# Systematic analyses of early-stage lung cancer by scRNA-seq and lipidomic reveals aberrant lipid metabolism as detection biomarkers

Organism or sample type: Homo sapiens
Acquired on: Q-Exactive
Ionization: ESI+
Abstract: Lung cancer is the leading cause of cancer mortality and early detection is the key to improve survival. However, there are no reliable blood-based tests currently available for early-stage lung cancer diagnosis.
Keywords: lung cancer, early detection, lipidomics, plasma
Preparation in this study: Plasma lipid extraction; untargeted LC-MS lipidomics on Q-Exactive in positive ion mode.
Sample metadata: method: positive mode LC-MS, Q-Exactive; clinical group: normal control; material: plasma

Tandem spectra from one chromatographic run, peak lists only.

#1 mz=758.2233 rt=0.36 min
dominant [> 50 %]: m/z 91.0580, 299.0619
major [20–50 %]: m/z 73.0476, 149.0453, 167.0555, 239.0945, 300.0629, 359.0292, 429.0905
minor [5–20 %]: m/z 225.0435

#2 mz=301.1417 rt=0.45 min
dominant [> 50 %]: m/z 301.1416
minor [5–20 %]: m/z 102.0915, 106.0654
trace [≤ 5 %]: m/z 89.0602, 91.9307, 93.0578, 98.9758, 116.9864, 133.0856, 283.1742

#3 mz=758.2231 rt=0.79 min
dominant [> 50 %]: m/z 91.0580, 167.0556, 299.0617
major [20–50 %]: m/z 73.0476, 149.0449, 225.0433, 239.0948, 344.9777, 359.0264, 503.1068

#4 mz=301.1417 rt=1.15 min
dominant [> 50 %]: m/z 301.1417
minor [5–20 %]: m/z 106.0653
trace [≤ 5 %]: m/z 58.9905, 89.0602, 91.9284, 91.9342, 93.0577, 98.9762, 102.0915, 133.0856

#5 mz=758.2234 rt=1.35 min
dominant [> 50 %]: m/z 91.0580, 167.0557, 299.0622
major [20–50 %]: m/z 73.0475, 149.0449, 239.0947, 281.0517, 359.0279, 429.0884
minor [5–20 %]: m/z 758.2150

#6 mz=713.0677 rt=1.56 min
dominant [> 50 %]: m/z 177.0436, 179.0406, 285.0471, 338.0503
major [20–50 %]: m/z 283.0503, 287.0439, 340.0474
minor [5–20 %]: m/z 71.0378, 88.0641, 181.0374

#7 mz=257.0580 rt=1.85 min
dominant [> 50 %]: m/z 158.0602
major [20–50 %]: m/z 159.0635, 186.0552
minor [5–20 %]: m/z 104.1075, 113.0601, 130.0655, 159.0804, 187.0587, 198.1857, 224.0290

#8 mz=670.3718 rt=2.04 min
dominant [> 50 %]: m/z 102.0919
major [20–50 %]: m/z 59.0613, 670.3723
minor [5–20 %]: m/z 83.0497, 91.9324, 181.0260, 469.1990
trace [≤ 5 %]: m/z 84.0816, 102.1285, 369.1814

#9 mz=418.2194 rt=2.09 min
dominant [> 50 %]: m/z 119.0859, 120.0892
minor [5–20 %]: m/z 119.0497, 121.0925
trace [≤ 5 %]: m/z 59.0612, 91.0549, 107.0860, 135.0806, 136.0842

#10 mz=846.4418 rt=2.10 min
dominant [> 50 %]: m/z 119.0859
major [20–50 %]: m/z 135.0807, 415.2118
minor [5–20 %]: m/z 69.0343, 107.0860, 120.0892
trace [≤ 5 %]: m/z 129.0549, 147.0654, 281.1387, 416.2155

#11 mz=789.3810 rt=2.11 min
dominant [> 50 %]: m/z 437.1941
minor [5–20 %]: m/z 375.1788, 438.1969

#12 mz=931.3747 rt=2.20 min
dominant [> 50 %]: m/z 517.1735
minor [5–20 %]: m/z 437.1941, 518.1771
trace [≤ 5 %]: m/z 195.0421, 438.1975

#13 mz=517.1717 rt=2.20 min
dominant [> 50 %]: m/z 102.1283, 517.1735
minor [5–20 %]: m/z 103.1316
trace [≤ 5 %]: m/z 60.0817, 85.1018, 119.0858, 132.1386, 195.0423

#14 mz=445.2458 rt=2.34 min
dominant [> 50 %]: m/z 59.0612
minor [5–20 %]: m/z 83.0498, 389.1364
trace [≤ 5 %]: m/z 119.0859, 129.0549, 159.0650, 175.0159, 390.1383

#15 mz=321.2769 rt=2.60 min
dominant [> 50 %]: m/z 209.1512, 321.2762
minor [5–20 %]: m/z 91.9332
trace [≤ 5 %]: m/z 139.0730, 195.1387, 209.1310, 209.1716, 210.1538, 211.0962, 305.1327

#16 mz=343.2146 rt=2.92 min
dominant [> 50 %]: m/z 59.0612
major [20–50 %]: m/z 301.1417
minor [5–20 %]: m/z 302.1437

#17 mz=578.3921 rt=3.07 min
dominant [> 50 %]: m/z 184.0736
major [20–50 %]: m/z 520.3404
minor [5–20 %]: m/z 86.0971, 125.0002, 521.3456
trace [≤ 5 %]: m/z 59.0612, 60.0816, 104.1075, 185.0773

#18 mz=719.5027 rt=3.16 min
dominant [> 50 %]: m/z 59.0612
minor [5–20 %]: m/z 91.9318, 719.5024
trace [≤ 5 %]: m/z 88.1125, 89.0605, 102.1283, 153.0237, 184.0737, 195.7785

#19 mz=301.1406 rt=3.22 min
dominant [> 50 %]: m/z 301.1419
minor [5–20 %]: m/z 91.9293, 91.9344, 102.0918, 106.0658
trace [≤ 5 %]: m/z 240.2329

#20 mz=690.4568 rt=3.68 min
dominant [> 50 %]: m/z 259.1695
major [20–50 %]: m/z 59.0613
minor [5–20 %]: m/z 91.9314, 203.1072, 260.1731
trace [≤ 5 %]: m/z 104.1078, 183.1372, 522.6260, 556.5139, 673.2702

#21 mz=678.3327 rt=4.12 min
dominant [> 50 %]: m/z 337.0238, 581.2433, 637.3059
major [20–50 %]: m/z 83.0498, 147.1170, 393.0865, 525.1810, 638.3094
minor [5–20 %]: m/z 57.0708, 582.2469

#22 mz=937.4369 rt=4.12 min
dominant [> 50 %]: m/z 301.1418, 659.2885
major [20–50 %]: m/z 91.9288, 660.2865
minor [5–20 %]: m/z 91.9351
trace [≤ 5 %]: m/z 67.0041, 228.8468, 720.9850, 744.8887, 791.2024

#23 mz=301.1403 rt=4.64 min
dominant [> 50 %]: m/z 301.1418
minor [5–20 %]: m/z 106.0656
trace [≤ 5 %]: m/z 89.0604, 102.0919, 123.1169

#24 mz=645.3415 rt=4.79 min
dominant [> 50 %]: m/z 147.0806
major [20–50 %]: m/z 59.0612
minor [5–20 %]: m/z 153.0914
trace [≤ 5 %]: m/z 89.0603, 91.0548, 91.9282, 148.0840, 299.1639, 382.3282, 600.6130

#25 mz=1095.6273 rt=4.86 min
dominant [> 50 %]: m/z 427.3036
major [20–50 %]: m/z 691.3135
minor [5–20 %]: m/z 104.1075, 184.0736, 428.3064, 692.3157
trace [≤ 5 %]: m/z 86.0970, 91.9290

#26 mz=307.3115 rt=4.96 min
dominant [> 50 %]: m/z 307.3112
minor [5–20 %]: m/z 91.9322, 149.0236
trace [≤ 5 %]: m/z 61.0403, 154.0281

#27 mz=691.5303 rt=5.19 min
dominant [> 50 %]: m/z 691.5292
minor [5–20 %]: m/z 59.0612, 91.9299
trace [≤ 5 %]: m/z 76.9368, 128.1270, 184.0742, 195.0417, 219.1753, 331.0857, 612.4167

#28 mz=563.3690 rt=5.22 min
dominant [> 50 %]: m/z 188.0708
major [20–50 %]: m/z 216.0656
minor [5–20 %]: m/z 160.0758, 189.0741
trace [≤ 5 %]: m/z 104.1074, 159.0679, 217.0690, 399.2141, 528.3333

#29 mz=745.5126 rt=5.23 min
dominant [> 50 %]: m/z 313.2051
major [20–50 %]: m/z 59.0612, 331.2157, 415.2367
minor [5–20 %]: m/z 295.1938, 314.2089, 369.2314, 387.2423, 416.2400, 699.5027

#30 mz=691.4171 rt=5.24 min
dominant [> 50 %]: m/z 691.4161
minor [5–20 %]: m/z 91.9330, 184.0740
trace [≤ 5 %]: m/z 76.0874, 219.1738, 308.0145, 534.9466, 595.8937, 627.5848, 631.1880

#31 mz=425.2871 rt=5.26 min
dominant [> 50 %]: m/z 88.1127, 425.2875
trace [≤ 5 %]: m/z 57.0708, 59.0612, 89.1161, 90.9771, 91.9308, 389.3404

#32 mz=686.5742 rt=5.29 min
dominant [> 50 %]: m/z 147.0807
major [20–50 %]: m/z 148.0841
minor [5–20 %]: m/z 73.0475, 91.0591, 101.0410, 157.0671, 413.3062, 521.2490, 522.2541, 651.5400

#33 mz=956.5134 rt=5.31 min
dominant [> 50 %]: m/z 184.0736
major [20–50 %]: m/z 86.0970
minor [5–20 %]: m/z 91.9309, 125.0001, 956.5144
trace [≤ 5 %]: m/z 104.1076, 185.0771, 511.3861

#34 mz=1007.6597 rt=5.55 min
dominant [> 50 %]: m/z 184.0736
major [20–50 %]: m/z 86.0973, 91.9290
minor [5–20 %]: m/z 125.0003
trace [≤ 5 %]: m/z 219.1838, 268.7630, 271.8858, 365.2394

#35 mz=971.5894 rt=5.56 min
dominant [> 50 %]: m/z 971.5867
major [20–50 %]: m/z 184.0735
minor [5–20 %]: m/z 86.0971, 91.9341, 125.0006, 369.2036, 693.4002
trace [≤ 5 %]: m/z 91.9278, 107.9559, 529.2819

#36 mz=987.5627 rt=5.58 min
dominant [> 50 %]: m/z 987.5630
major [20–50 %]: m/z 184.0734
minor [5–20 %]: m/z 86.0974, 91.9333
trace [≤ 5 %]: m/z 125.0003, 135.0047, 224.8112, 484.9022, 683.1457, 689.2454

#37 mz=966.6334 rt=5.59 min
dominant [> 50 %]: m/z 259.1694
minor [5–20 %]: m/z 184.0738, 203.1068, 260.1729
trace [≤ 5 %]: m/z 91.9319, 188.0835

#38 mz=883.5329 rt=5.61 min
dominant [> 50 %]: m/z 883.5405
major [20–50 %]: m/z 91.9331, 184.0736, 219.1749
minor [5–20 %]: m/z 91.9268
trace [≤ 5 %]: m/z 361.3555, 412.6864, 441.2006, 605.3362, 688.5579

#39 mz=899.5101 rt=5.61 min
dominant [> 50 %]: m/z 184.0736, 899.5090
minor [5–20 %]: m/z 86.0970, 91.9308, 125.0002
trace [≤ 5 %]: m/z 107.9864, 182.1701, 407.1293, 685.4870

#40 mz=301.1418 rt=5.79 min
dominant [> 50 %]: m/z 301.1420
minor [5–20 %]: m/z 91.9291, 102.0916, 106.0658
trace [≤ 5 %]: m/z 89.0602, 91.9340

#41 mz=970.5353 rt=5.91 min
dominant [> 50 %]: m/z 184.0737
major [20–50 %]: m/z 86.0971
minor [5–20 %]: m/z 91.9308, 125.0001, 185.0770, 970.5335
trace [≤ 5 %]: m/z 968.7748

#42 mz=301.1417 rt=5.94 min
dominant [> 50 %]: m/z 301.1415
minor [5–20 %]: m/z 106.0656
trace [≤ 5 %]: m/z 91.9304, 93.0579, 102.0918, 114.0669, 190.1373

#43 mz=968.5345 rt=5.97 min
dominant [> 50 %]: m/z 184.0735
major [20–50 %]: m/z 86.0971
minor [5–20 %]: m/z 125.0003, 968.5364
trace [≤ 5 %]: m/z 91.9301, 104.1072, 343.8710, 414.1172, 808.7869, 950.2234

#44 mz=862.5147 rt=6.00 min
dominant [> 50 %]: m/z 184.0736
minor [5–20 %]: m/z 86.0971, 91.9282, 125.0001, 862.5121
trace [≤ 5 %]: m/z 91.9345

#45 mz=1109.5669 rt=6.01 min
dominant [> 50 %]: m/z 184.0737, 1109.5603
major [20–50 %]: m/z 86.0971
minor [5–20 %]: m/z 91.9315, 124.9999, 181.0271, 268.2298, 466.2162, 488.1172, 503.4842

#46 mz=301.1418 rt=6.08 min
dominant [> 50 %]: m/z 301.1422
minor [5–20 %]: m/z 91.9323, 106.0657
trace [≤ 5 %]: m/z 102.0919, 240.8150, 270.2445

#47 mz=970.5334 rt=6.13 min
dominant [> 50 %]: m/z 184.0736
major [20–50 %]: m/z 86.0972
minor [5–20 %]: m/z 91.9310, 125.0003, 185.0773, 970.5331

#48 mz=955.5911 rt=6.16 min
dominant [> 50 %]: m/z 184.0737, 955.5960
major [20–50 %]: m/z 86.0972
minor [5–20 %]: m/z 125.0002, 219.1743
trace [≤ 5 %]: m/z 71.0737, 91.9303, 257.0312, 545.1293, 588.8540

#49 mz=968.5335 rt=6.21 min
dominant [> 50 %]: m/z 184.0737
minor [5–20 %]: m/z 86.0972, 125.0000, 185.0772, 259.1691, 260.1729, 968.5320

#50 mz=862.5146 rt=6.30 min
dominant [> 50 %]: m/z 184.0737
minor [5–20 %]: m/z 86.0972, 125.0002, 862.5151
trace [≤ 5 %]: m/z 60.0816, 185.0771

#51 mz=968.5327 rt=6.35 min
dominant [> 50 %]: m/z 184.0737
major [20–50 %]: m/z 86.0971
minor [5–20 %]: m/z 124.9999, 968.5363
trace [≤ 5 %]: m/z 185.0769

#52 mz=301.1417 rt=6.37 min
dominant [> 50 %]: m/z 301.1420
minor [5–20 %]: m/z 91.9293, 106.0657
trace [≤ 5 %]: m/z 91.9342, 102.0917, 112.8449, 126.9264, 159.8828, 241.0699, 283.1771

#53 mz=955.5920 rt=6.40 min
dominant [> 50 %]: m/z 184.0737, 955.5911
minor [5–20 %]: m/z 86.0971, 91.9289, 125.0003, 219.1746, 301.1799, 369.2057, 677.4019
trace [≤ 5 %]: m/z 185.0775

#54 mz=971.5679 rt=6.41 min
dominant [> 50 %]: m/z 184.0736, 971.5637
minor [5–20 %]: m/z 86.0970, 91.9309, 125.0003, 185.0773
trace [≤ 5 %]: m/z 107.9466, 107.9537

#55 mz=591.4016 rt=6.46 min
dominant [> 50 %]: m/z 188.0708
major [20–50 %]: m/z 216.0658
minor [5–20 %]: m/z 160.0758, 189.0744
trace [≤ 5 %]: m/z 59.0613, 88.1128, 91.9278, 91.9341, 159.0679, 217.0693

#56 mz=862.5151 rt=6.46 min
dominant [> 50 %]: m/z 184.0736
major [20–50 %]: m/z 86.0970
minor [5–20 %]: m/z 91.9312, 125.0004, 862.5083
trace [≤ 5 %]: m/z 60.0816

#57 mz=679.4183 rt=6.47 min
dominant [> 50 %]: m/z 679.4185
major [20–50 %]: m/z 59.0611
minor [5–20 %]: m/z 91.9283, 91.9342
trace [≤ 5 %]: m/z 56.9334, 59.0421, 146.9406, 388.6778, 392.7837, 607.5856

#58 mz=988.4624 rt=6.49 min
dominant [> 50 %]: m/z 184.0736
major [20–50 %]: m/z 86.0971, 988.4575
minor [5–20 %]: m/z 125.0002, 953.5723
trace [≤ 5 %]: m/z 91.9280, 91.9329, 104.1074, 185.0778, 505.7754

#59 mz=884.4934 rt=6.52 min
dominant [> 50 %]: m/z 86.0971, 184.0736, 629.4761, 884.4945
major [20–50 %]: m/z 91.9278, 91.9340, 146.9819, 630.4762
minor [5–20 %]: m/z 611.4638, 848.5102

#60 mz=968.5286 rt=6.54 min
dominant [> 50 %]: m/z 184.0737
minor [5–20 %]: m/z 86.0971, 125.0002, 968.5319
trace [≤ 5 %]: m/z 185.0779, 259.1698

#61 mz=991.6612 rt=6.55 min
dominant [> 50 %]: m/z 184.0736
major [20–50 %]: m/z 86.0971, 699.5167
minor [5–20 %]: m/z 91.9285, 125.0001, 146.9819, 185.0770, 700.5207, 931.4246, 933.4276

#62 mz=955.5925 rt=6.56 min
dominant [> 50 %]: m/z 184.0736, 955.5930
minor [5–20 %]: m/z 86.0971, 125.0003, 219.1749, 369.2031, 677.4039
trace [≤ 5 %]: m/z 185.0776, 301.1783, 443.2426

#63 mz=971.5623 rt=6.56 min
dominant [> 50 %]: m/z 184.0736
major [20–50 %]: m/z 86.0971, 971.5579
minor [5–20 %]: m/z 125.0002, 185.0773
trace [≤ 5 %]: m/z 91.9307, 104.1074

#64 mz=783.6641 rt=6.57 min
dominant [> 50 %]: m/z 59.0613
major [20–50 %]: m/z 184.0735
minor [5–20 %]: m/z 91.9310
trace [≤ 5 %]: m/z 86.0970, 140.0690, 506.9644, 723.6127

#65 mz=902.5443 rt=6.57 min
dominant [> 50 %]: m/z 184.0736
minor [5–20 %]: m/z 86.0971, 125.0002, 902.5481
trace [≤ 5 %]: m/z 91.9303, 185.0772, 866.5545

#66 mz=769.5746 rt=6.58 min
dominant [> 50 %]: m/z 769.5739
major [20–50 %]: m/z 329.2428
minor [5–20 %]: m/z 429.2770, 463.3214
trace [≤ 5 %]: m/z 91.9281, 91.9337, 163.0150, 330.2474, 430.2777, 503.3159

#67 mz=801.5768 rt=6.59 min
dominant [> 50 %]: m/z 341.2365
major [20–50 %]: m/z 323.2252, 359.2470, 443.2680
minor [5–20 %]: m/z 342.2397, 397.2632, 415.2735, 444.2711
trace [≤ 5 %]: m/z 324.2281, 663.5241

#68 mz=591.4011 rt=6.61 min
dominant [> 50 %]: m/z 188.0708
major [20–50 %]: m/z 216.0657
minor [5–20 %]: m/z 160.0758, 189.0743
trace [≤ 5 %]: m/z 132.0812, 159.0676, 217.0689, 556.3666

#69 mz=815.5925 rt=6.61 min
dominant [> 50 %]: m/z 341.2365, 457.2840
major [20–50 %]: m/z 323.2249, 359.2471
minor [5–20 %]: m/z 342.2401, 397.2627, 415.2734, 458.2870
trace [≤ 5 %]: m/z 184.0736, 663.5259

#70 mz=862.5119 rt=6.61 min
dominant [> 50 %]: m/z 184.0735
minor [5–20 %]: m/z 86.0971, 125.0000, 862.5140
trace [≤ 5 %]: m/z 60.0816, 185.0766

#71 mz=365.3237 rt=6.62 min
dominant [> 50 %]: m/z 365.3241
minor [5–20 %]: m/z 99.0634
trace [≤ 5 %]: m/z 62.9824, 63.0424, 81.0528, 91.9294, 98.0621, 126.0717, 173.0778, 291.2870

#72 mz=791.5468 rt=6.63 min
dominant [> 50 %]: m/z 341.2365
major [20–50 %]: m/z 323.2252, 359.2470
minor [5–20 %]: m/z 184.0736, 342.2398, 397.2630, 415.2735, 433.2392, 663.5236, 755.5707

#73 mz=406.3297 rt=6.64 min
dominant [> 50 %]: m/z 365.3241
minor [5–20 %]: m/z 99.0649, 366.3274, 406.3290
trace [≤ 5 %]: m/z 360.3241, 364.3230

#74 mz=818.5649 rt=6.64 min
dominant [> 50 %]: m/z 341.2365, 460.2579
major [20–50 %]: m/z 323.2252, 359.2469
minor [5–20 %]: m/z 324.2292, 342.2397, 343.2422, 360.2523, 397.2623, 461.2638

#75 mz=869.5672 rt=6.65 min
dominant [> 50 %]: m/z 341.2365, 511.2555
major [20–50 %]: m/z 323.2252, 359.2467, 397.2626
minor [5–20 %]: m/z 184.0734, 342.2393, 415.2736, 512.2582
trace [≤ 5 %]: m/z 360.2499

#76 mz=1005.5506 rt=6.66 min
dominant [> 50 %]: m/z 969.5699
major [20–50 %]: m/z 184.0737, 970.5737
minor [5–20 %]: m/z 86.0972, 91.9299
trace [≤ 5 %]: m/z 125.0002, 341.2366, 733.3884

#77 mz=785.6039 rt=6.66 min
dominant [> 50 %]: m/z 161.0296
major [20–50 %]: m/z 361.2807, 399.2961, 427.2948
minor [5–20 %]: m/z 133.0348, 162.0309, 184.0738, 428.2943, 665.5568, 739.5933

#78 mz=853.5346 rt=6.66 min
dominant [> 50 %]: m/z 495.2313
major [20–50 %]: m/z 228.9687, 246.9799, 341.2363
minor [5–20 %]: m/z 135.0305, 149.0127, 184.0734, 323.2249, 359.2471, 496.2341

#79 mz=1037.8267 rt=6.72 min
dominant [> 50 %]: m/z 184.0736, 341.2365, 679.5193
major [20–50 %]: m/z 86.0971, 321.2094, 323.2258, 339.2209, 359.2476, 680.5225
minor [5–20 %]: m/z 125.0002

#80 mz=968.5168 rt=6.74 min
dominant [> 50 %]: m/z 184.0735
major [20–50 %]: m/z 86.0971
minor [5–20 %]: m/z 125.0000, 185.0769, 968.5190
trace [≤ 5 %]: m/z 71.0735, 91.9325, 104.1074, 930.5312, 932.5410

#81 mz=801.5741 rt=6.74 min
dominant [> 50 %]: m/z 341.2365
major [20–50 %]: m/z 323.2252, 359.2470, 443.2679
minor [5–20 %]: m/z 342.2402, 397.2621, 415.2730, 444.2710
trace [≤ 5 %]: m/z 663.5232, 755.5669

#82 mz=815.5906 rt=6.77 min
dominant [> 50 %]: m/z 341.2367, 457.2837
major [20–50 %]: m/z 323.2245, 359.2469
minor [5–20 %]: m/z 184.0737, 194.1546, 342.2412, 397.2646, 415.2729, 631.4874

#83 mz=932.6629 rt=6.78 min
dominant [> 50 %]: m/z 312.3628
minor [5–20 %]: m/z 184.0736, 313.3660
trace [≤ 5 %]: m/z 71.0862, 86.0971, 91.9290

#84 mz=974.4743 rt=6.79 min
dominant [> 50 %]: m/z 184.0736
minor [5–20 %]: m/z 86.0971, 125.0003, 185.0767, 974.4812

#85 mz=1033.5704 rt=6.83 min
dominant [> 50 %]: m/z 184.0737, 413.2669, 643.2930
major [20–50 %]: m/z 86.0972, 644.2966
minor [5–20 %]: m/z 91.9317, 125.0001, 414.2707
trace [≤ 5 %]: m/z 217.7641, 572.3431

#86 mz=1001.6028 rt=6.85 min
dominant [> 50 %]: m/z 184.0736, 643.2928
major [20–50 %]: m/z 86.0971, 644.2981
minor [5–20 %]: m/z 91.9294, 125.0002, 198.0899
trace [≤ 5 %]: m/z 185.0768, 222.0561, 675.5261

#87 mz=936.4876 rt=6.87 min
dominant [> 50 %]: m/z 184.0737
major [20–50 %]: m/z 86.0971
minor [5–20 %]: m/z 125.0005, 936.4941
trace [≤ 5 %]: m/z 91.9290, 185.0776, 480.3265, 536.8689, 578.5433, 876.3350

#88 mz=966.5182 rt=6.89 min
dominant [> 50 %]: m/z 184.0735
major [20–50 %]: m/z 86.0972
minor [5–20 %]: m/z 91.9302, 125.0003, 966.5061
trace [≤ 5 %]: m/z 185.0767, 847.1254, 930.5258, 931.5151, 955.8298

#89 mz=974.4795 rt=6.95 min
dominant [> 50 %]: m/z 184.0734
minor [5–20 %]: m/z 86.0971, 124.9998, 185.0774, 974.4802
trace [≤ 5 %]: m/z 104.1073

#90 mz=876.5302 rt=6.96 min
dominant [> 50 %]: m/z 184.0735
major [20–50 %]: m/z 86.0970
minor [5–20 %]: m/z 125.0003, 876.5220
trace [≤ 5 %]: m/z 185.0762

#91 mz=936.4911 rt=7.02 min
dominant [> 50 %]: m/z 184.0736
major [20–50 %]: m/z 86.0972
minor [5–20 %]: m/z 124.9999, 185.0775, 936.4996
trace [≤ 5 %]: m/z 91.9287, 91.9334

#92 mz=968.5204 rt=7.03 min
dominant [> 50 %]: m/z 184.0735
major [20–50 %]: m/z 86.0971
minor [5–20 %]: m/z 125.0001, 185.0770, 932.5231, 968.5181
trace [≤ 5 %]: m/z 736.4264

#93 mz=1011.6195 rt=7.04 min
dominant [> 50 %]: m/z 1011.6179
major [20–50 %]: m/z 184.0737, 219.1743
minor [5–20 %]: m/z 86.0971, 91.9278, 91.9345
trace [≤ 5 %]: m/z 511.3971, 733.4266

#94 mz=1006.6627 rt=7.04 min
dominant [> 50 %]: m/z 184.0735
major [20–50 %]: m/z 86.0970, 91.9308, 107.0496, 125.0000, 149.0601, 163.1118, 219.1744, 321.1342, 765.3896

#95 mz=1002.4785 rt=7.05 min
dominant [> 50 %]: m/z 184.0735
major [20–50 %]: m/z 86.0971, 1002.4645
minor [5–20 %]: m/z 125.0002, 198.0893
trace [≤ 5 %]: m/z 71.0738, 271.0276, 416.1241, 700.0950, 937.4067

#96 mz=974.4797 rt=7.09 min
dominant [> 50 %]: m/z 184.0736
major [20–50 %]: m/z 86.0971
minor [5–20 %]: m/z 91.9333, 125.0001, 974.4744
trace [≤ 5 %]: m/z 71.0735, 91.9270, 185.0770

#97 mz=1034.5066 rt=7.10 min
dominant [> 50 %]: m/z 184.0737
major [20–50 %]: m/z 86.0972, 1034.5023
minor [5–20 %]: m/z 91.9317, 124.9999
trace [≤ 5 %]: m/z 98.9847, 185.0759, 491.2063

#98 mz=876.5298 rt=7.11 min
dominant [> 50 %]: m/z 184.0737
minor [5–20 %]: m/z 86.0972, 125.0002, 876.5336
trace [≤ 5 %]: m/z 91.9310

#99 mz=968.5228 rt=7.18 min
dominant [> 50 %]: m/z 184.0736
major [20–50 %]: m/z 86.0971
minor [5–20 %]: m/z 91.9329, 125.0001, 185.0772, 968.5316
trace [≤ 5 %]: m/z 71.0739, 932.5305

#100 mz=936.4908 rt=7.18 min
dominant [> 50 %]: m/z 184.0737
major [20–50 %]: m/z 86.0971
minor [5–20 %]: m/z 91.9289, 125.0001, 936.4895
trace [≤ 5 %]: m/z 185.0777, 198.0891, 454.6998, 514.4266, 662.5062
